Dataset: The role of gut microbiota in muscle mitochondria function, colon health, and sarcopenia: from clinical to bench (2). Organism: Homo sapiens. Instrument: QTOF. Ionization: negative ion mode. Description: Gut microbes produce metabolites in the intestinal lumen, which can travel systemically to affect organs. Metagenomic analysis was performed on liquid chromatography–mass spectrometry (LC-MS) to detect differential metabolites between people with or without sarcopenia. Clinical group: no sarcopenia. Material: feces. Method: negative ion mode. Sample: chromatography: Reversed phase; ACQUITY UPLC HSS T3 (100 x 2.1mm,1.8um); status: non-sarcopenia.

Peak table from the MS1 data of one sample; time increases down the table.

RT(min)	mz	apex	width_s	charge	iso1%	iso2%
2.32	284.087	6.8e2	3	-	-	-
2.32	344.902	5.3e2	3	-	-	-
2.32	293.019	4.4e2	2	-	-	-
2.32	309.045	4.2e2	2	-	-	-
2.32	110.036	3.8e2	3	-	-	-
2.33	453.198	8.0e2	5	-	-	-
2.33	233.103	4.2e2	6	-	-	-
2.33	280.030	4.1e2	2	-	-	-
2.34	137.024	1.7e3	5	-	-	-
2.35	216.124	1.4e3	3	-	-	-
2.35	109.030	1.3e3	3	-	-	-
2.35	329.873	1.0e3	3	-	-	-
2.35	337.021	9.1e2	4	-	-	-
2.35	327.876	8.9e2	3	-	-	-
2.35	253.119	8.8e2	3	-	-	-
2.35	93.035	5.6e2	3	-	-	-
2.36	81.035	7.6e2	5	-	-	-
2.36	168.030	6.5e2	3	-	-	-
2.36	214.880	3.0e2	5	-	-	-
2.37	225.077	5.2e2	3	-	-	-
2.39	116.050	4.5e2	2	-	-	-
2.39	117.056	4.1e2	4	-	-	-
2.39	384.934	2.9e2	5	-	-	-
2.39	129.056	1.4e3	5	-	-	-
2.39	167.033	5.2e2	4	-	-	-
2.39	395.171	3.5e2	2	-	-	-
2.39	243.899	3.0e2	7	-	-	-
2.40	269.915	1.1e3	4	-	-	-
2.40	229.155	1.0e3	5	-	-	-
2.40	305.892	6.7e2	3	-	-	-
2.40	307.889	5.3e2	3	-	-	-
2.40	166.051	3.8e2	2	-	-	-
2.40	251.095	3.8e2	2	-	-	-
2.40	223.842	3.7e2	7	-	-	-
2.41	255.936	1.6e3	3	-	-	-
2.41	83.051	1.6e3	3	-	-	-
2.41	293.909	6.2e2	3	-	-	-
2.41	271.912	5.3e2	3	-	-	-
2.41	213.075	5.0e2	3	-	-	-
2.41	113.061	4.7e2	2	-	-	-
